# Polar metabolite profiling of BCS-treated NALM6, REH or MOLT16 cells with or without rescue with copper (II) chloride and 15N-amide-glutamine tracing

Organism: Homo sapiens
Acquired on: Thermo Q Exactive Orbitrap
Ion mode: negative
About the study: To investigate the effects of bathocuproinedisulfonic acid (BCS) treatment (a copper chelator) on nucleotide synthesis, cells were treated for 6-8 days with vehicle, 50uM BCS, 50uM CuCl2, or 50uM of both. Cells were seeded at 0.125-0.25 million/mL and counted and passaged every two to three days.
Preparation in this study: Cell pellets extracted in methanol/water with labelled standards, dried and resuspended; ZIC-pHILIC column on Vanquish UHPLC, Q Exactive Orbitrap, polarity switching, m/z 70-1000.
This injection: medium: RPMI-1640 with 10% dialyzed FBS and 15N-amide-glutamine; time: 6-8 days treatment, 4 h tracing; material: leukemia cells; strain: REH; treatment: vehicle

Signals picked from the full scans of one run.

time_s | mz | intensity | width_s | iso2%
327 | 258.020 | 2.5e6 | 10 | -
328 | 394.966 | 2.9e9 | 61 | 8
328 | 306.986 | 6.7e8 | 86 | -
328 | 110.993 | 7.2e7 | 15 | -
328 | 276.988 | 4.2e7 | 61 | -
328 | 260.993 | 3.4e7 | 64 | -
328 | 228.979 | 9.5e6 | 22 | -
328 | 212.985 | 8.6e6 | 90 | -
328 | 258.088 | 6.2e6 | 10 | -
328 | 395.168 | 4.5e6 | 10 | -
328 | 258.999 | 3.3e6 | 6 | -
328 | 154.996 | 2.8e6 | 6 | -
329 | 278.984 | 3.5e6 | 22 | -
330 | 107.993 | 9.2e6 | 113 | -
330 | 301.012 | 7.7e6 | 80 | -
330 | 134.009 | 4.9e6 | 89 | -
331 | 275.980 | 7.0e7 | 98 | -
331 | 122.993 | 6.9e7 | 26 | -
331 | 199.011 | 2.6e7 | 96 | -
331 | 258.092 | 8.1e6 | 13 | -
331 | 257.876 | 6.2e6 | 12 | -
331 | 625.951 | 5.4e6 | 7 | -
331 | 139.987 | 5.1e6 | 86 | -
331 | 225.998 | 5.0e6 | 19 | -
331 | 262.984 | 4.7e6 | 5 | -
331 | 168.047 | 3.6e6 | 75 | -
331 | 258.028 | 3.2e6 | 8 | -
331 | 246.986 | 2.9e6 | 7 | -
331 | 228.009 | 2.9e6 | 10 | -
331 | 189.980 | 2.7e6 | 15 | -
331 | 257.940 | 2.5e6 | 19 | -
332 | 273.977 | 7.5e7 | 98 | -
332 | 303.975 | 6.0e7 | 97 | -
332 | 260.981 | 4.4e7 | 95 | -
332 | 138.021 | 3.6e7 | 100 | -
332 | 140.983 | 2.5e7 | 90 | -
332 | 244.974 | 1.1e7 | 93 | -
332 | 124.000 | 9.1e6 | 19 | -
332 | 305.971 | 6.1e6 | 87 | -
332 | 189.993 | 5.8e6 | 93 | -
332 | 306.968 | 4.8e6 | 10 | -
332 | 188.985 | 3.8e6 | 22 | -
334 | 257.968 | 2.4e7 | 97 | -
334 | 169.993 | 1.7e8 | 99 | -
334 | 139.991 | 3.6e7 | 96 | -
334 | 205.988 | 2.9e7 | 94 | 11
334 | 216.980 | 1.2e7 | 93 | -
334 | 171.016 | 7.5e6 | 94 | -
334 | 258.095 | 6.8e6 | 3 | -
334 | 201.003 | 5.8e6 | 91 | -
334 | 124.988 | 4.8e6 | 91 | -
334 | 214.996 | 3.4e6 | 23 | -
335 | 259.978 | 3.3e8 | 98 | -
335 | 257.996 | 2.7e7 | 93 | -
335 | 199.984 | 1.0e7 | 94 | -
335 | 258.000 | 1.0e7 | 87 | -
335 | 153.994 | 1.0e7 | 6 | -
335 | 204.980 | 9.9e6 | 94 | -
335 | 277.996 | 5.5e6 | 7 | -
335 | 394.752 | 4.2e6 | 5 | -
335 | 258.008 | 3.8e6 | 5 | -
335 | 215.988 | 3.7e6 | 10 | -
335 | 394.924 | 2.6e6 | 16 | -
337 | 395.175 | 4.9e6 | 12 | -
337 | 307.004 | 3.8e6 | 12 | -
337 | 394.763 | 3.2e6 | 17 | -
337 | 94.996 | 4.9e6 | 30 | -
337 | 138.993 | 3.9e6 | 9 | -
337 | 153.990 | 3.0e6 | 23 | -
337 | 394.916 | 2.6e6 | 6 | -
338 | 262.989 | 2.8e6 | 10 | -
338 | 228.014 | 1.8e7 | 93 | -
338 | 257.869 | 4.0e6 | 10 | -
338 | 173.008 | 3.2e6 | 15 | -
340 | 122.993 | 6.3e7 | 10 | -
340 | 110.993 | 6.1e7 | 7 | -
341 | 258.088 | 3.8e6 | 6 | -
344 | 269.040 | 2.8e6 | 26 | -
346 | 80.965 | 2.5e6 | 26 | -
347 | 110.993 | 2.8e7 | 6 | -
347 | 138.004 | 8.9e6 | 42 | -
348 | 130.089 | 5.1e6 | 23 | -
350 | 181.993 | 1.1e7 | 52 | -
350 | 94.981 | 3.2e6 | 35 | -
353 | 213.983 | 1.8e7 | 4 | -
353 | 182.011 | 1.1e7 | 9 | -
353 | 410.961 | 5.7e6 | 4 | -
353 | 229.978 | 5.2e6 | 5 | -
354 | 167.006 | 4.9e6 | 39 | -
354 | 153.992 | 2.7e6 | 6 | -
355 | 258.978 | 2.8e6 | 14 | -
356 | 110.993 | 2.3e7 | 7 | -
356 | 137.106 | 2.6e6 | 22 | -
357 | 245.972 | 1.1e7 | 4 | -
357 | 322.981 | 4.3e6 | 10 | -
357 | 625.950 | 2.6e6 | 7 | -
362 | 151.982 | 2.7e6 | 10 | -
364 | 391.035 | 3.3e6 | 4 | -
364 | 594.980 | 2.6e6 | 5 | -
364 | 586.994 | 3.0e6 | 7 | -
364 | 106.042 | 3.0e6 | 6 | -
366 | 129.021 | 1.2e7 | 12 | -
366 | 272.003 | 3.4e6 | 42 | -
370 | 586.993 | 3.3e6 | 4 | -
372 | 106.042 | 1.2e7 | 4 | -
372 | 83.025 | 3.9e6 | 6 | -
372 | 257.996 | 3.5e6 | 15 | -
372 | 112.990 | 3.5e6 | 12 | -
372 | 109.042 | 2.7e6 | 10 | -
373 | 391.034 | 3.5e6 | 3 | -
373 | 143.000 | 5.5e6 | 9 | -
376 | 129.021 | 1.6e7 | 12 | -
376 | 110.993 | 8.9e6 | 6 | -
376 | 173.010 | 8.0e6 | 26 | -
376 | 99.009 | 6.4e6 | 22 | -
376 | 111.010 | 5.6e6 | 25 | -
376 | 233.031 | 4.9e6 | 22 | -
376 | 190.037 | 2.7e6 | 23 | -
376 | 147.031 | 2.6e6 | 26 | -
380 | 89.025 | 4.8e6 | 50 | -
382 | 110.993 | 8.5e6 | 7 | -
382 | 143.000 | 6.6e6 | 19 | -
383 | 276.988 | 9.2e6 | 6 | -
383 | 426.938 | 6.8e6 | 6 | 16
383 | 391.034 | 4.2e6 | 4 | -
383 | 87.885 | 2.9e6 | 6 | -
383 | 394.987 | 2.7e6 | 10 | -
385 | 245.972 | 1.4e7 | 4 | -
385 | 124.000 | 7.3e6 | 6 | -
385 | 213.983 | 7.2e6 | 6 | -
385 | 191.021 | 4.5e6 | 29 | -
385 | 410.961 | 4.3e6 | 3 | -
385 | 112.990 | 3.5e6 | 15 | -
385 | 106.042 | 3.4e6 | 9 | -
385 | 625.950 | 2.8e6 | 6 | -
389 | 758.967 | 5.2e6 | 9 | -
392 | 129.021 | 1.2e7 | 10 | -
393 | 395.967 | 1.7e8 | 6 | -
393 | 362.994 | 1.9e7 | 6 | -
393 | 391.034 | 4.9e6 | 5 | -
393 | 586.994 | 4.6e6 | 6 | -
393 | 364.991 | 2.9e6 | 5 | 12
394 | 275.014 | 1.5e7 | 6 | 1
394 | 110.993 | 5.2e6 | 12 | -
394 | 122.993 | 4.4e6 | 6 | -
396 | 396.961 | 9.7e7 | 6 | -
396 | 394.945 | 7.2e6 | 7 | -
396 | 363.998 | 3.0e6 | 6 | -
405 | 350.976 | 1.0e7 | 3 | -
407 | 362.994 | 1.2e7 | 6 | -
407 | 394.965 | 7.0e8 | 3 | 8
407 | 306.986 | 1.2e8 | 3 | 9
407 | 790.939 | 8.2e7 | 6 | 22
407 | 275.014 | 1.3e7 | 3 | 3
407 | 276.988 | 1.1e7 | 3 | -
407 | 758.967 | 9.0e6 | 6 | 15
407 | 260.993 | 4.9e6 | 3 | -
407 | 87.885 | 4.4e6 | 6 | -
407 | 122.993 | 2.8e6 | 6 | -
416 | 257.982 | 1.9e7 | 4 | 10
417 | 306.986 | 9.0e6 | 3 | 9
417 | 396.961 | 8.0e6 | 3 | -
422 | 362.994 | 8.0e6 | 4 | -
426 | 394.965 | 2.4e8 | 4 | 8
426 | 153.998 | 3.8e7 | 6 | 5
426 | 306.986 | 3.8e7 | 4 | 8
426 | 275.014 | 3.2e7 | 3 | 4
426 | 362.994 | 3.0e7 | 3 | -
426 | 758.966 | 6.4e6 | 6 | 19
426 | 245.016 | 4.1e6 | 3 | 4
426 | 269.040 | 3.3e6 | 3 | 5
426 | 276.988 | 3.0e6 | 4 | 11
426 | 181.993 | 2.6e6 | 6 | 3
426 | 138.004 | 2.5e6 | 6 | -
428 | 257.982 | 2.2e7 | 3 | 16
428 | 790.939 | 1.1e7 | 4 | 24
434 | 75.009 | 2.9e6 | 7 | -
435 | 153.998 | 2.1e7 | 9 | 4
435 | 173.010 | 6.8e6 | 10 | -
435 | 159.012 | 4.6e6 | 6 | -
435 | 114.058 | 3.9e6 | 10 | -
435 | 128.037 | 3.4e6 | 9 | -
436 | 364.991 | 6.8e7 | 4 | 8
436 | 306.986 | 1.3e7 | 5 | 8
436 | 274.001 | 3.8e6 | 3 | -
441 | 101.025 | 3.2e6 | 10 | -
442 | 391.034 | 1.9e7 | 3 | -
442 | 390.038 | 4.7e6 | 3 | -
446 | 115.005 | 1.8e7 | 12 | -
446 | 99.009 | 3.3e6 | 9 | -
448 | 394.966 | 1.9e8 | 3 | 12
448 | 257.982 | 7.8e7 | 3 | 3
448 | 306.986 | 3.1e7 | 3 | 9
448 | 229.987 | 4.7e6 | 3 | 12
448 | 586.993 | 3.7e6 | 3 | 9
448 | 362.994 | 3.4e6 | 3 | -
448 | 350.976 | 2.9e6 | 3 | 10
448 | 275.014 | 2.5e6 | 3 | -
448 | 191.021 | 7.2e7 | 9 | -
448 | 129.021 | 4.0e7 | 9 | -
